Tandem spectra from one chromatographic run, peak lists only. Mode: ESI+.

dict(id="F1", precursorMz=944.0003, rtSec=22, mz=[699.0573,766.9059,639.1263,739.4674,368.8142,922.0330,441.1469,756.9083,861.8920,428.2184,557.9137,222.0170,619.9377,797.8714,366.1133,662.8841,252.9354,673.0527,794.0591,798.5686,897.8227,346.8727], intensity=[1.00,0.92,0.84,0.76,0.74,0.72,0.70,0.68,0.68,0.66,0.66,0.64,0.64,0.64,0.62,0.62,0.60,0.60,0.60,0.60,0.58,0.54])

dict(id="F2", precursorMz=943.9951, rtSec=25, mz=[943.9896,475.7978,570.5929,135.0030,304.0674,408.8203,822.3702,751.7931,571.9818,909.9938,106.9909,320.9243,747.4015,483.9150,760.8840,652.4785,825.9467,934.9993,211.1003,731.6475,923.1222,417.8184], intensity=[1.00,0.18,0.16,0.16,0.16,0.16,0.16,0.15,0.15,0.14,0.12,0.12,0.12,0.12,0.11,0.11,0.11,0.11,0.10,0.10,0.10,0.10])

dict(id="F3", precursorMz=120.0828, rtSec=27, mz=[120.0835,103.0529,110.9796,118.0858], intensity=[1.00,0.47,0.22,0.16])

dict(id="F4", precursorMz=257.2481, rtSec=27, mz=[257.2477,117.0899,175.8725,133.0860,134.9937,94.9345,163.1426,150.1364,240.1623,255.1368,199.0492,216.9168,237.2107,129.0534], intensity=[1.00,0.34,0.33,0.32,0.32,0.29,0.29,0.27,0.26,0.26,0.25,0.23,0.18,0.12])

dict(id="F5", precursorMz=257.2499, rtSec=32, mz=[257.2469,135.1234,220.2208,127.1120,160.9084,142.1190,166.9134,178.1150,197.1138,198.9930,194.9377], intensity=[1.00,0.51,0.49,0.39,0.38,0.37,0.37,0.37,0.34,0.10,0.09])

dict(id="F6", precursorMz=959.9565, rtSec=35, mz=[578.8121,855.0927,456.8841,763.4210,940.9953,819.4779,130.0408,918.6517,617.1459,853.6094,957.9446,468.0024,826.0369,849.0280], intensity=[1.00,0.74,0.72,0.60,0.56,0.54,0.53,0.53,0.50,0.49,0.44,0.41,0.38,0.38])

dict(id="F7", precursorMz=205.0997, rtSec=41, mz=[188.0712,146.0619,186.9535,118.0671,189.0753,152.8872,147.0635,101.0625,145.9272,144.9850,165.9942,105.0340,163.9366,147.0591,205.0988,101.9869,143.0719,159.0955,190.0807,203.1411,132.0845,203.0730], intensity=[1.00,0.30,0.30,0.24,0.23,0.18,0.15,0.14,0.14,0.13,0.11,0.11,0.11,0.10,0.10,0.10,0.10,0.09,0.09,0.09,0.08,0.08])

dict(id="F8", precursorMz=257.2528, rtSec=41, mz=[200.9206,145.1240,210.1037,213.9228,140.0507,242.0657,202.1241,215.1967,123.1142,214.2023,219.1382,191.9565,187.1671,245.0972], intensity=[1.00,0.94,0.94,0.87,0.83,0.83,0.77,0.77,0.60,0.57,0.57,0.38,0.34,0.34])

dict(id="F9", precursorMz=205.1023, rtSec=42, mz=[188.0709,118.0713,142.0694,189.0732,133.0905,161.0092,116.0552,115.0583,170.0663,130.0800,144.0830,162.9976,159.0883,187.0228,117.0629,132.0845,144.1833,143.0695,146.0629,170.0103,205.1001,185.9168], intensity=[1.00,0.35,0.26,0.26,0.24,0.23,0.23,0.21,0.21,0.20,0.20,0.20,0.20,0.20,0.19,0.19,0.17,0.16,0.16,0.15,0.15,0.15])

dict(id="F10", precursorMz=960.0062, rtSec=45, mz=[867.0645,958.0532,591.9038,861.2896,762.4482,940.4523,289.0099,727.2819,709.7848,891.3286,284.1250,178.0645,944.9495,761.4869,793.4029,957.9695,629.1683,669.7728,914.0974,453.1113,863.9965,947.0000], intensity=[1.00,0.81,0.78,0.78,0.75,0.70,0.67,0.60,0.57,0.57,0.56,0.52,0.51,0.49,0.49,0.48,0.46,0.46,0.44,0.35,0.27,0.24])

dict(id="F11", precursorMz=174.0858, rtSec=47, mz=[155.1147,161.1304,131.9998,158.1150,164.9751,141.0958,158.0057,117.9386,115.9373,159.8018,133.0123], intensity=[1.00,0.60,0.56,0.56,0.55,0.54,0.51,0.49,0.41,0.38,0.17])

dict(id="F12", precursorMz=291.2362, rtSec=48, mz=[142.1236,273.2142,160.1396,102.0925,185.0249,283.0892,251.1217,112.1165,137.1384,253.1884,162.0486,235.2009,158.1157,212.9515,289.2108,130.1588,244.9972,124.1186,222.1176,140.1071,155.0849,274.2228], intensity=[1.00,0.96,0.81,0.43,0.43,0.40,0.39,0.34,0.34,0.34,0.34,0.34,0.32,0.31,0.31,0.28,0.28,0.27,0.24,0.23,0.16,0.07])

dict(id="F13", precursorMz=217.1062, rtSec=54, mz=[217.1060,198.0312,153.0965,130.9776,153.9839,188.1240,146.9928,171.0706], intensity=[1.00,0.27,0.24,0.21,0.19,0.17,0.09,0.06])

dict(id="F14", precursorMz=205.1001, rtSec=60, mz=[188.0704,205.0986,146.0588,132.0822,118.0645,189.0768,144.9908,142.0721,121.1042,162.1146,163.9390,172.9341,187.9383,186.9563,159.9705,147.0602,190.0751,143.9946,121.9752,164.0002,128.9493,143.0733], intensity=[1.00,0.37,0.26,0.24,0.19,0.17,0.15,0.14,0.13,0.13,0.13,0.13,0.12,0.12,0.12,0.11,0.11,0.11,0.10,0.10,0.10,0.10])

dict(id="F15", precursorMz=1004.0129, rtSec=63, mz=[943.9892,637.1403,805.9638,944.9820,945.0434,735.3976,945.0900,796.8146,911.8001,995.7104,183.1215,883.7571,623.2816,818.4243,946.4294,475.8230,540.5500,956.0607,945.2307,945.9834,961.4464,964.1202], intensity=[1.00,0.37,0.32,0.32,0.31,0.31,0.23,0.22,0.21,0.21,0.20,0.20,0.19,0.19,0.19,0.18,0.17,0.15,0.14,0.14,0.14,0.13])

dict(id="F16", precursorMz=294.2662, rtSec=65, mz=[160.1361,142.1396,221.2052,146.8552,129.0714,161.1369,212.9981,102.0914,264.9468,121.9444,178.8753,195.1293,281.0472,292.0900,142.1213,264.2928,153.1260,227.9511,253.9048,160.1619,88.0450], intensity=[1.00,0.25,0.23,0.21,0.21,0.18,0.17,0.17,0.17,0.16,0.16,0.16,0.16,0.16,0.15,0.15,0.14,0.14,0.11,0.09,0.05])

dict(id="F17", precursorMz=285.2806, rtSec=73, mz=[285.2818,143.1480,166.8335,243.0077,111.0822,182.1613,223.0529,187.1724,249.1451,139.1101,181.1581,194.8013,266.2472,102.0632,244.9910,215.2052,267.2548,103.0729,135.1115,283.2767,225.1085,163.1424], intensity=[1.00,0.37,0.36,0.32,0.31,0.30,0.29,0.27,0.27,0.26,0.26,0.26,0.26,0.24,0.24,0.23,0.23,0.23,0.23,0.23,0.22,0.21])

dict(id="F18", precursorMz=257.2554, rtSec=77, mz=[236.9436,239.1482,136.0104,255.2317,149.1307,214.9220,197.0798,142.9694,221.0303,237.0202,242.0096], intensity=[1.00,0.93,0.81,0.80,0.76,0.76,0.66,0.63,0.63,0.32,0.24])

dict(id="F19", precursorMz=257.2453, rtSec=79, mz=[257.2490,137.0963,113.0624,213.9806,239.1727,215.0211,120.9879,157.9204,239.1481,130.9955,237.2254,82.1041,166.9773,119.9373,215.1992,131.0388,228.9523], intensity=[1.00,0.34,0.30,0.29,0.29,0.29,0.25,0.25,0.25,0.22,0.21,0.19,0.19,0.17,0.13,0.10,0.06])

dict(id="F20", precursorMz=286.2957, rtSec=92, mz=[185.0492,187.1750,283.3066,146.0121,129.0938,248.7744,98.0423,249.1512,284.1480,202.1860,235.1152,284.1078,193.9992,123.9722,198.7849,179.8345,237.9279], intensity=[1.00,0.95,0.89,0.88,0.84,0.77,0.70,0.70,0.70,0.66,0.63,0.63,0.61,0.55,0.41,0.39,0.21])

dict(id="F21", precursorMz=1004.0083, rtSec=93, mz=[943.9911,945.0055,878.2921,293.2097,693.2435,945.4988,140.9894,675.8632,946.0435,688.4365,944.1163,799.9964,852.7538,1002.0430,176.9982,868.7576,918.7410,916.4683,1004.0095,875.7990,722.0735,543.5657], intensity=[1.00,0.20,0.18,0.18,0.16,0.15,0.15,0.15,0.14,0.13,0.13,0.12,0.12,0.12,0.11,0.11,0.10,0.10,0.09,0.09,0.07,0.06])

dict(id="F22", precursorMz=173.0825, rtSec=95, mz=[115.0367,158.0079,156.9644,129.1073], intensity=[1.00,0.98,0.96,0.47])

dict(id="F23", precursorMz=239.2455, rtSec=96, mz=[186.9353,178.9069,97.9359,198.9559,135.1135,222.0372,204.1232,97.9517], intensity=[1.00,0.50,0.47,0.43,0.39,0.39,0.36,0.18])

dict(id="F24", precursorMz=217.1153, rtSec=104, mz=[144.0732,170.9766,189.1240,204.0380,199.9482,93.1050,215.0912,176.9452,215.0036,215.0532,194.1184,203.9129], intensity=[1.00,1.00,0.88,0.84,0.82,0.80,0.80,0.78,0.72,0.72,0.58,0.42])

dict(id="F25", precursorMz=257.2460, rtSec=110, mz=[257.2489,255.2730,149.0238,173.1564,211.9941,240.2111,128.9356], intensity=[1.00,0.34,0.31,0.29,0.29,0.25,0.19])

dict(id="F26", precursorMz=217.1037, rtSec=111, mz=[217.1061,193.0136,169.0849,128.9898,174.9980,145.0781,199.9510,215.0649,194.9399,144.0815,126.9502,168.9167,143.0645], intensity=[1.00,0.58,0.39,0.38,0.34,0.31,0.30,0.28,0.24,0.23,0.21,0.21,0.10])

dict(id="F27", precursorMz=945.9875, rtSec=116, mz=[943.9843,662.8004,787.4031,735.8765,406.2957,728.7246,803.9125,689.2976,826.3668,791.0540,942.3735,384.2125,660.3792,623.1312,733.9019,808.9196,813.5109,945.9856,866.8807,441.3046,913.2290,569.7448], intensity=[1.00,0.22,0.22,0.21,0.19,0.19,0.19,0.18,0.18,0.17,0.16,0.16,0.16,0.16,0.16,0.16,0.15,0.14,0.14,0.13,0.13,0.13])

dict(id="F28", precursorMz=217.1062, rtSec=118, mz=[217.1029,183.1081,180.1362,194.9372,215.0883,114.1335,138.9129,141.9148,183.1536,135.1252], intensity=[1.00,0.26,0.24,0.16,0.16,0.15,0.15,0.10,0.05,0.05])

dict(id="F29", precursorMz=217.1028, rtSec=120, mz=[217.1051,212.1302,209.0746,156.0777,197.9775,144.0851,181.0856,133.0397,154.9931], intensity=[1.00,0.29,0.16,0.14,0.13,0.13,0.12,0.09,0.09])

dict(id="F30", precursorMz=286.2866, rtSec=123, mz=[197.1972,248.2442,164.9877,177.0565,182.1746,265.2430,267.0496,215.1992,251.1657,253.1882,225.1023,158.9851,266.0359,193.9964,284.0944,217.0541], intensity=[1.00,0.93,0.86,0.86,0.80,0.79,0.79,0.75,0.66,0.66,0.64,0.61,0.61,0.45,0.38,0.34])

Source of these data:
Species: Homo sapiens
Mass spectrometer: maXis
Preparation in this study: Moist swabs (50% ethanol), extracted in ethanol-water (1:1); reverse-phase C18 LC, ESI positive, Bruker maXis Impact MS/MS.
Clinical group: healthy
Method: electrospray ionization (positive), C18 reverse phase, maXis Impact
Material: skin swab
Extract: ethanol-water (1:1)
Study: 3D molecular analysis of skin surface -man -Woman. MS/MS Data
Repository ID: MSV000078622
